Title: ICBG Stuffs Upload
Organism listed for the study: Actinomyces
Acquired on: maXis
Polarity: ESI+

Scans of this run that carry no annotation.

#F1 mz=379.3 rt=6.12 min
ABUNDANT: 102.1
LESS ABUNDANT: 49.9 54.2 62.8 89.0 100.0 101.0 101.1 102.1 105.1 108.0 108.1 109.4 119.1 122.9 128.9 131.0 135.4 140.1 148.1 165.1 168.1 176.1 188.0 201.1 221.9 257.2 268.9 274.9 326.9 336.9 345.0 351.2 355.9 361.2 374.9

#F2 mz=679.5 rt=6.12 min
ABUNDANT: 679.5
LESS ABUNDANT: 100.1 102.1 140.0 143.0 143.1 154.6 186.6 201.1 230.1 245.1 246.1 275.1 279.1 357.1 375.3 379.2 385.2 391.2 481.6 484.8 528.8 529.8 536.8 566.9 590.7 626.4 643.9
LOW ABUNDANCE: 239.1 242.2 317.1 447.3 568.8 572.3 581.3 666.9

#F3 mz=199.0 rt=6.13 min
ABUNDANT: 72.2 121.0 137.9 141.0 157.0 158.0 159.0 175.0
LESS ABUNDANT: 59.4 101.9 102.0 105.1 122.0 122.9 139.0 140.0 140.7 141.4 151.0 157.1 171.0 177.0
LOW ABUNDANCE: 54.5 175.1

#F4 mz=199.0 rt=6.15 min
ABUNDANT: 64.4 122.9 139.0 157.0 175.0 177.0
LESS ABUNDANT: 45.2 52.3 103.5 107.2 107.2 116.9 117.4 121.0 121.9 123.1 131.0 138.2 140.2 148.0 149.0 158.0 159.0 178.0 189.0 193.0
LOW ABUNDANCE: 106.2 111.0 139.4 176.4 176.6 177.4

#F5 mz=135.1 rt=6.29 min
ABUNDANT: 121.1
LESS ABUNDANT: 106.1 120.1 122.9
LOW ABUNDANCE: 121.1

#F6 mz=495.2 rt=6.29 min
ABUNDANT: 495.2
LESS ABUNDANT: 70.6 113.1 128.3 137.1 149.1 171.1 174.1 211.1 237.1 239.1 319.1 330.8 345.2 367.1 373.0 375.2 407.9 409.2 410.2 410.2 421.8 429.2 495.3
LOW ABUNDANCE: 84.5 237.6 288.9 383.3 394.8 449.3 455.3 495.4

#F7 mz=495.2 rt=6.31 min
ABUNDANT: 495.2
LESS ABUNDANT: 66.8 98.5 155.1 175.1 201.0 201.1 210.4 220.9 221.2 227.9 232.9 254.1 255.2 298.3 326.7 335.2 348.7 363.1 368.9 376.2 377.2 380.4 399.8 405.1 405.2 409.1 414.3 449.9 479.3 493.1 495.3
LOW ABUNDANCE: 353.9 367.2 401.2 437.2

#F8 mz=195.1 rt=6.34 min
ABUNDANT: 89.5 95.0 121.0 149.1
LESS ABUNDANT: 93.0 118.4 121.0 137.0 138.9 139.0 157.0 160.9 175.0
LOW ABUNDANCE: 168.2

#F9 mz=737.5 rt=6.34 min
ABUNDANT: 737.5
LESS ABUNDANT: 110.6 133.1 350.5 401.2 432.9 441.8 505.8 506.8 523.7 652.5 666.4 667.4 683.7 697.4
LOW ABUNDANCE: 100.0 187.1 196.1 216.1 235.1 261.1 351.3 355.5 357.2 369.3 379.8 417.2 423.4 462.8 515.8 552.4 560.8 612.7 691.3 728.2 734.5

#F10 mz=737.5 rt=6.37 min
ABUNDANT: 737.5
LESS ABUNDANT: 154.1 177.0 178.1 194.1 223.1 238.2 238.6 254.1 299.2 310.9 311.2 317.2 326.2 369.6 401.2 407.2 413.3 415.3 429.1 440.2 517.8 570.7 587.7 609.3 612.8 724.4 737.6
LOW ABUNDANCE: 60.6 198.3 274.8 457.9 543.4 544.3 560.8 602.7

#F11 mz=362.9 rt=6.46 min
ABUNDANT: 300.5 300.9
LESS ABUNDANT: 131.3 200.9 211.1 251.1 269.2 282.9 307.4 340.3 361.2

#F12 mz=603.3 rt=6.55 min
ABUNDANT: 441.3 603.3
LESS ABUNDANT: 124.1 128.1 160.1 195.1 199.1 201.9 203.0 213.1 213.1 236.1 245.2 284.0 292.2 293.2 321.2 337.2 342.2 395.9 415.2 417.2 423.3 427.3 440.3 442.3 442.4 445.3 461.3 478.8 482.8 504.4 510.8 531.8 551.4 589.8

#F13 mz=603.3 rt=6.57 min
ABUNDANT: 603.3
LESS ABUNDANT: 84.8 89.1 133.1 144.1 160.1 162.9 173.0 175.1 186.1 203.1 203.1 204.1 235.6 249.4 257.1 264.2 271.1 272.2 275.2 317.2 328.3 342.7 353.0 372.7 419.2 441.0 441.3 453.7 456.8 485.3 489.8 548.8 550.4 558.9 600.7

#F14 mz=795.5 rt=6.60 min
ABUNDANT: 795.5
LESS ABUNDANT: 135.1 223.1 237.2 285.1 305.1 311.1 315.8 320.9 371.2 379.2 426.8 474.9 478.3 511.2 521.3 525.1 534.7 537.8 570.3 590.4 603.7 623.1 644.2 647.7 647.9 671.7 698.2 706.6 717.1 729.4 739.6 742.8 743.1 791.9 793.5

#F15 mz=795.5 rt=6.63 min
ABUNDANT: 795.5
LESS ABUNDANT: 76.8 131.3 135.0 201.1 269.0 271.1 327.2 458.8 465.2 528.2 537.5 550.4 599.8 617.7 634.0 653.3 656.7 672.6 688.7 693.4 720.0 747.1 792.5 795.7
LOW ABUNDANCE: 306.3 403.6 409.1 411.2 498.8 542.8 593.1 615.7 639.7 773.8 793.5

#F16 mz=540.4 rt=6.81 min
ABUNDANT: 283.3 340.3
LESS ABUNDANT: 102.1 341.3
LOW ABUNDANCE: 75.1 83.1 95.0 103.1 117.6 121.1 123.1 124.1 160.7 167.1 173.1 174.4 182.5 214.9 219.5 237.1 265.2 274.0 283.6 284.2 284.3 289.2 301.3 306.1 338.8 359.9 377.9 414.7 426.8 452.0 540.4 540.5

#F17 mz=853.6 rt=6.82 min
ABUNDANT: 147.1 466.4 692.3 853.6 853.6
LESS ABUNDANT: 85.7 151.1 191.0 220.9 260.4 287.0 312.9 326.3 341.2 346.3 353.2 369.4 385.2 400.9 444.8 447.9 516.8 519.2 543.9 580.8 604.7 610.8 611.4 654.0 667.3 713.2 786.5 790.9 849.6 851.6 853.6

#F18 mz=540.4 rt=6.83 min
ABUNDANT: 283.3 340.3
LESS ABUNDANT: 102.1 123.1 284.3 341.3
LOW ABUNDANCE: 58.9 101.0 128.1 128.9 132.1 141.0 176.1 176.9 176.9 184.2 197.7 220.2 246.7 247.8 249.9 257.7 263.2 270.0 270.1 278.0 283.2 283.3 284.2 285.3 296.1 298.6 306.9 379.2 448.3 451.5

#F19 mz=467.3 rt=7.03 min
ABUNDANT: 66.9 103.8 151.0 162.2 166.0 255.0 275.1 295.1 311.3 351.0 399.2 447.3 455.2 463.0 467.3
LESS ABUNDANT: 68.5 94.4 317.2 317.2 322.8 334.9 357.2 368.3 411.2 465.4 467.1

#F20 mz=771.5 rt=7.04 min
ABUNDANT: 771.5
LESS ABUNDANT: 107.5 200.1 205.2 227.0 260.1 268.2 287.1 299.0 299.8 335.2 336.1 421.2 424.3 435.3 436.8 457.2 485.4 523.3 532.3 543.3 565.2 574.3 575.7 597.7 600.3 602.7 608.8 627.3 628.8 634.4 669.6 703.4 718.4 738.7 768.5

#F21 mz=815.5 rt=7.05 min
ABUNDANT: 815.5
LESS ABUNDANT: 77.6 184.2 187.1 202.3 209.0 245.1 260.1 282.6 321.2 349.1 371.2 383.3 408.3 431.1 447.3 452.8 456.3 470.6 491.2 509.8 548.8 552.3 570.8 598.2 713.0 730.5 756.8 761.8 770.4 791.2 813.3 815.6
LOW ABUNDANCE: 127.0 287.2 679.5

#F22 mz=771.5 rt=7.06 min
ABUNDANT: 771.5
LESS ABUNDANT: 294.1 303.1 308.3 685.4
LOW ABUNDANCE: 89.4 106.7 114.1 156.1 159.0 207.1 226.9 289.4 306.2 323.2 331.2 337.1 371.5 403.2 416.9 425.3 438.9 458.8 474.8 496.3 499.3 504.7 556.8 558.4 584.3 608.8 633.6 645.4 698.1 712.7 769.4

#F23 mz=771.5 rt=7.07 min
ABUNDANT: 771.5
LOW ABUNDANCE: 81.0 89.1 156.3 167.1 183.1 192.1 199.1 200.1 215.1 216.1 220.9 225.1 226.9 268.5 287.1 321.1 331.2 355.3 359.2 364.2 391.2 421.2 480.9 507.3 528.2 535.8 536.8 564.4 655.4 685.5 686.4 702.8 712.1 712.5 720.8

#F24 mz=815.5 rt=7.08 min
ABUNDANT: 815.5
LESS ABUNDANT: 48.6 58.9 148.9 157.0 176.1 238.4 271.0 292.1 308.2 322.2 326.2 343.2 361.9 374.9 423.3 435.3 453.3 463.2 467.4 472.2 476.3 477.3 516.4 527.2 558.4 567.3 586.9 622.8 660.8 690.8 743.4 797.6 800.6 812.0 815.6

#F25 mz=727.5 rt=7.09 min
ABUNDANT: 727.5
LESS ABUNDANT: 635.9
LOW ABUNDANCE: 159.0 170.1 189.1 199.1 229.1 238.0 271.2 275.7 301.1 301.2 304.1 305.1 324.9 367.2 391.3 400.9 417.3 419.3 428.9 437.2 448.2 450.4 497.8 498.9 517.2 522.8 526.3 554.8 615.8 634.8 641.3 668.4 707.4 727.8

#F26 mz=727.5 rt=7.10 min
ABUNDANT: 727.5
LOW ABUNDANCE: 94.5 128.0 132.6 157.0 157.1 171.1 184.9 199.1 211.1 227.0 253.6 257.1 272.1 287.2 289.1 333.1 391.2 400.9 443.8 449.3 465.3 479.3 479.3 511.2 566.3 584.7 593.4 601.3 615.5 619.4 641.4 642.4 681.1 686.5 724.0

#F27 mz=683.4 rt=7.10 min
ABUNDANT: 683.4
LESS ABUNDANT: 48.8 89.6 127.0 135.0 151.3 159.6 184.1 214.1 215.1 263.1 267.1 291.2 305.4 315.2 321.2 347.2 375.2 383.2 390.9 391.2 391.3 392.8 401.8 444.4 445.8 452.9 501.3 557.1 557.3 577.8 597.3 598.3 611.3 667.9 680.7

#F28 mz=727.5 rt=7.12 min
ABUNDANT: 727.5
LESS ABUNDANT: 287.1 727.6
LOW ABUNDANCE: 124.5 156.1 157.1 184.1 213.1 215.1 226.9 250.9 274.1 298.2 343.1 349.2 364.2 372.3 375.2 401.2 447.3 448.3 482.9 507.3 507.4 524.8 536.4 576.8 593.2 660.4 662.9 668.8 669.0 703.9 708.6 725.5 725.7

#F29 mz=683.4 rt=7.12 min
ABUNDANT: 683.4
LOW ABUNDANCE: 64.8 66.3 131.1 139.1 160.0 194.2 200.1 201.1 243.1 247.0 247.1 259.1 262.0 297.3 300.9 323.2 331.2 332.2 347.2 366.8 388.8 389.3 405.3 409.2 415.9 419.2 438.3 456.3 569.5 597.3 598.3 616.4 646.2 680.5 681.4

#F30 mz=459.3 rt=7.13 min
ABUNDANT: 459.3
LESS ABUNDANT: 126.0 207.7 215.5 220.5 224.9 257.1 274.9 277.1 285.1 319.3 321.1 326.9 341.2 349.1 354.8 356.2 386.2 389.2 402.2 415.2 430.7 456.2 457.3 459.3 459.4
LOW ABUNDANCE: 251.1 310.9 348.1

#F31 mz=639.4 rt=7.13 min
ABUNDANT: 115.1 639.4
LESS ABUNDANT: 52.1 68.7 75.7 98.1 112.8 170.1 184.1 185.5 186.1 198.6 205.2 222.2 255.0 273.2 275.7 287.1 312.9 329.9 336.9 371.2 375.2 381.3 387.3 390.9 391.2 396.3 496.9 553.3 554.9 580.7 590.1 596.8 612.2 632.8

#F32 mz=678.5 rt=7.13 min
ABUNDANT: 47.0 49.3 80.2 133.1 139.1 200.0 215.1 220.2 257.2 293.2 401.3 408.3 423.2 495.1 529.9 597.3 601.4 624.1 653.5 675.4
LESS ABUNDANT: 155.1 227.0 243.1 265.3 336.9 347.2 348.9 363.3 363.9 396.5 447.2 485.4 566.8 593.3 633.4 660.2

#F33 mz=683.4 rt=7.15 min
ABUNDANT: 683.4
LOW ABUNDANCE: 111.0 139.1 155.1 171.1 183.1 184.1 186.1 188.9 216.1 217.1 219.1 226.9 245.1 318.2 319.2 319.7 380.8 419.2 435.2 435.2 435.3 463.3 480.8 526.9 539.6 557.3 558.3 568.8 597.3 597.3 598.3 611.4 623.6 683.3 683.5

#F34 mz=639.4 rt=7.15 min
ABUNDANT: 639.4
LESS ABUNDANT: 553.3
LOW ABUNDANCE: 80.9 83.8 98.1 113.0 121.1 156.1 159.1 170.2 174.0 179.1 185.1 186.1 189.1 200.1 215.1 226.9 243.1 287.1 310.3 351.3 353.2 353.2 367.3 410.9 427.2 453.8 467.3 496.8 514.3 522.8 525.2 537.4 554.3 586.3

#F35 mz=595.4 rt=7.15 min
ABUNDANT: 595.4
LESS ABUNDANT: 136.1 137.1 159.0 169.1 190.1 237.0 241.1 243.1 283.1 375.2 397.3 404.8 453.3
LOW ABUNDANCE: 133.1 211.0 238.9 255.2 276.9 278.9 293.2 364.2 378.1 391.9 418.1 422.8 455.3 459.3 463.8 472.2 509.3 511.3 524.3 587.8 593.3 593.4

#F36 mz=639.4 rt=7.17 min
ABUNDANT: 639.4
LESS ABUNDANT: 639.5
LOW ABUNDANCE: 54.6 102.5 110.6 111.0 116.1 119.1 124.3 159.1 168.5 169.1 170.1 171.1 186.1 199.1 201.1 215.0 229.2 232.1 232.1 242.9 258.1 347.2 349.3 376.9 385.3 422.9 487.3 553.3 554.3 567.3 581.2 598.4 601.9 639.3

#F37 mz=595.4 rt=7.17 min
ABUNDANT: 595.4
LOW ABUNDANCE: 99.4 112.1 113.1 142.1 153.0 155.1 170.1 183.1 186.1 193.1 199.1 201.1 215.1 218.1 230.1 243.1 246.1 276.7 305.2 331.2 333.1 341.7 347.2 370.8 423.2 447.7 467.8 489.3 509.3 509.3 537.3 544.1 586.5 595.2 595.3

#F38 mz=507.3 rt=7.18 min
ABUNDANT: 507.3
LESS ABUNDANT: 94.2 111.0 111.1 129.0 143.4 177.1 194.1 220.1 223.1 229.9 237.1 239.2 240.9 249.1 300.9 302.9 303.2 307.8 318.8 319.1 320.9 321.2 335.2 359.3 372.2 381.2 411.1 433.2 448.4 461.3 479.2 500.8 504.3 505.3 505.3

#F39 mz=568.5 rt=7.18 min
ABUNDANT: 311.3 368.4
LESS ABUNDANT: 102.1 123.1 124.1 226.9 232.1 263.1 325.7 328.3 366.2 368.2 369.4 394.4 426.8 536.7 568.5
LOW ABUNDANCE: 69.9 107.0 128.1 143.3 159.0 200.9 229.5 232.1 236.7 252.9 277.1 312.3 313.3 368.4 369.4 370.4 446.2 554.8 565.3

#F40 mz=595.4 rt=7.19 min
ABUNDANT: 595.4
LOW ABUNDANCE: 81.5 111.0 125.5 127.0 128.0 135.1 139.1 142.1 167.0 171.1 183.1 190.9 199.1 200.1 200.3 217.1 233.4 243.1 256.2 259.1 331.2 348.2 403.3 441.3 482.8 495.2 503.1 506.1 509.3 509.9 510.3 513.8 525.9 538.4 593.3
